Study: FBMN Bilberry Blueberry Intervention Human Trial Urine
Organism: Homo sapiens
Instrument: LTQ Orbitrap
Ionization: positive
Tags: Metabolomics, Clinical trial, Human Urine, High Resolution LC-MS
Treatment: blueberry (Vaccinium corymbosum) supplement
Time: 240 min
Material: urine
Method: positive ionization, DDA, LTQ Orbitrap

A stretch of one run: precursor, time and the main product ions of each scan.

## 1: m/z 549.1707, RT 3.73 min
**dominant [over 70%]** 205.0967
**major [30 to 70%]** 188.0701
**minor [10 to 30%]** 353.1798	467.2183	480.7143
**trace [up to 10%]** 143.0233	170.9691	173.0583	190.0281	190.0467	190.0849	190.1109	190.1372	190.1614	190.1797	190.1992	199.8606	262.8098	279.1197	314.2093	314.3070	314.3593	343.2629	348.9182	357.4113	467.3481	474.9101	504.4983

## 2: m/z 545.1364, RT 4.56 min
**dominant [over 70%]** 470.1042
**major [30 to 70%]** 317.1130	452.0934
**minor [10 to 30%]** 190.1522	190.2313	223.0215	262.8098	298.0532	467.2150
**trace [up to 10%]** 143.0260	156.9712	168.1981	170.9814	173.0604	190.1324	190.1889	199.8563	279.2547	284.3294	289.0310	307.6660	335.1263	343.2637	422.4860	426.1331	474.9448	518.5048	527.1251

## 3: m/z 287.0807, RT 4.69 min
**dominant [over 70%]** 177.0670
**trace [up to 10%]** 76.9158	143.0247	156.9707	190.1274	190.1545	190.1857	190.2041	190.2276	199.8569	262.8048

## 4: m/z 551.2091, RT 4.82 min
**dominant [over 70%]** 287.0995
**major [30 to 70%]** 533.1859
**minor [10 to 30%]** 311.1234	328.1500	329.1341	379.1494	415.1451	446.1913	489.1971	507.2064	534.1695
**trace [up to 10%]** 143.0318	190.1581	190.1933	190.2389	361.1393	405.1269	416.1273	463.2188	467.1970	472.1692	474.9272	490.1812

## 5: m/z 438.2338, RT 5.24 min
**dominant [over 70%]** 394.2442
**minor [10 to 30%]** 263.1496
**trace [up to 10%]** 190.1594	190.1930	220.1072	262.8209	283.6847	307.6714	343.2757

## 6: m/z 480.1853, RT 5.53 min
**dominant [over 70%]** 203.0698	304.1540
**minor [10 to 30%]** 379.1013	467.2208
**trace [up to 10%]** 143.0324	156.9784	190.1373	190.1595	190.1897	190.2451	199.8567	221.0802	262.8133	307.6758	343.2680	348.9469	383.7998

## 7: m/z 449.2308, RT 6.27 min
**dominant [over 70%]** 227.1272
**minor [10 to 30%]** 320.1881	344.1516	348.1465
**trace [up to 10%]** 143.0229	143.1070	173.0576	190.1767	190.1936	190.2231	262.8172	273.1098	288.1237	302.1417	314.6717	341.7217	343.2698	353.1774

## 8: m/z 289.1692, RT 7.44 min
**dominant [over 70%]** 271.2051
**major [30 to 70%]** 253.1942
**minor [10 to 30%]** 204.0728	243.1741
**trace [up to 10%]** 70.9210	77.8881	77.9255	85.0394	85.0945	91.0899	102.9872	143.0331	151.1107	156.9774	168.2085	173.0686	190.1278	190.1518	190.1704	190.1980	190.2264	199.8586	203.0681	227.1798	247.1025	262.7950	262.8246	271.1676

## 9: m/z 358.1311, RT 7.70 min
**dominant [over 70%]** 278.1747
**trace [up to 10%]** 91.1123	91.1176	143.0327	156.9788	190.1428	190.2227	191.7679	199.8588	262.8088	307.6779	343.1675	343.2609	348.9060

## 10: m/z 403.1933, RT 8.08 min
**dominant [over 70%]** 227.1612
**trace [up to 10%]** 127.1561	143.0272	156.9729	190.1009	190.1165	190.1349	190.1872	190.2087	199.8585	262.8118	307.6683	341.6918	343.2643

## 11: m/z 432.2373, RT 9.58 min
**dominant [over 70%]** 387.1792
**minor [10 to 30%]** 396.2964
**trace [up to 10%]** 143.0367	156.9798	168.1989	170.9715	190.1060	190.1245	190.1834	190.2381	191.7700	199.8560	262.8119	267.1207	279.8118	281.1019	301.6704	307.6865	314.3726	343.2685	348.9250	368.1189	369.1691	414.3037	417.9319

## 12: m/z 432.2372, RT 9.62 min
**dominant [over 70%]** 387.1788
**minor [10 to 30%]** 190.1218	190.1948	190.2332	191.7700	262.8151
**trace [up to 10%]** 134.9903	143.0344	156.9827	168.2015	172.1958	190.0465	190.0632	190.0887	190.1700	190.2182	191.7931	279.7361	280.2170	307.6786	314.1242	314.1866	314.3562	319.8969	341.7470	343.2693	357.7840	390.6501

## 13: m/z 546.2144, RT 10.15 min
**dominant [over 70%]** 505.1868
**major [30 to 70%]** 283.6847	341.6537	467.2197
**minor [10 to 30%]** 143.0313	190.1061	190.1329	190.1673	190.2128	190.2395	262.8109	307.6745	341.7011	343.2619	523.1978
**trace [up to 10%]** 142.9660	168.1995	199.8513	213.8004	236.0901	314.3273	314.3516	314.7147	336.7493	341.7675	353.2000	383.7771

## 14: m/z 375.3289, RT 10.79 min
**dominant [over 70%]** 313.2369
**minor [10 to 30%]** 91.1058	91.1150	190.0762	190.1253	190.1499	190.2368	191.7796	211.2050	262.8075	343.2567
**trace [up to 10%]** 91.0819	91.0888	91.0998	91.1199	143.0424	173.0532	190.0544	190.0984	190.1801	190.1956	199.8539	307.7006	314.2663	314.3149	314.3563	341.7325	356.3672

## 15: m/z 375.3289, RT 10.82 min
**dominant [over 70%]** 313.2364
**minor [10 to 30%]** 143.0298	190.1331	190.1820	190.2098	190.2352	199.8510	211.2053	262.7957	307.6732	343.2390	348.9249
**trace [up to 10%]** 91.1209	96.1115	156.9765	168.1875	170.9747	190.1058	190.1514	281.8107	317.2782	321.0392	341.6845	341.7455	355.1707	355.1826

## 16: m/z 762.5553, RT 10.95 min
**dominant [over 70%]** 745.5306
**major [30 to 70%]** 341.7091
**minor [10 to 30%]** 262.7998	307.6675	343.2484	467.1971	572.1036	672.7608
**trace [up to 10%]** 199.8554	211.0755	314.3858	334.9901	341.8180	348.9174	353.1839	467.2536	474.9151	572.7858	591.3461	614.1285	616.3052	683.8692

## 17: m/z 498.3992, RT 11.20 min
**dominant [over 70%]** 481.3722
**major [30 to 70%]** 341.6552	467.2006
**minor [10 to 30%]** 143.0318	190.1745	190.2024	190.2315	199.8581	262.8010	307.6754	343.2510	474.9096
**trace [up to 10%]** 156.9764	188.1394	189.8087	210.9391	267.1395	314.3764	314.7106	341.7094	341.7658	348.9167	373.9500	414.0793

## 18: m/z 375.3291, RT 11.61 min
**dominant [over 70%]** 313.2365
**major [30 to 70%]** 341.6629
**minor [10 to 30%]** 143.0404	190.1314	190.1672	190.2112	190.2378	191.7767	211.2058	262.8149	307.6942	341.7053	343.2678
**trace [up to 10%]** 91.1085	91.1130	91.1266	110.9085	128.1021	129.1227	131.9117	156.9874	170.9843	190.1089	190.1816	258.7709	281.9577	341.7701	348.9246

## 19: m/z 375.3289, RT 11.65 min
**dominant [over 70%]** 313.2368
**major [30 to 70%]** 341.6632
**minor [10 to 30%]** 143.0309	190.1436	190.1716	190.1874	190.9843	190.9984	191.0105	191.0240	211.2045	262.8030	307.6724	341.7067	343.2552
**trace [up to 10%]** 91.1264	136.9594	166.2056	173.0668	190.0992	190.2056	190.9454	191.0650	199.8564	314.3211	314.3509	348.9504
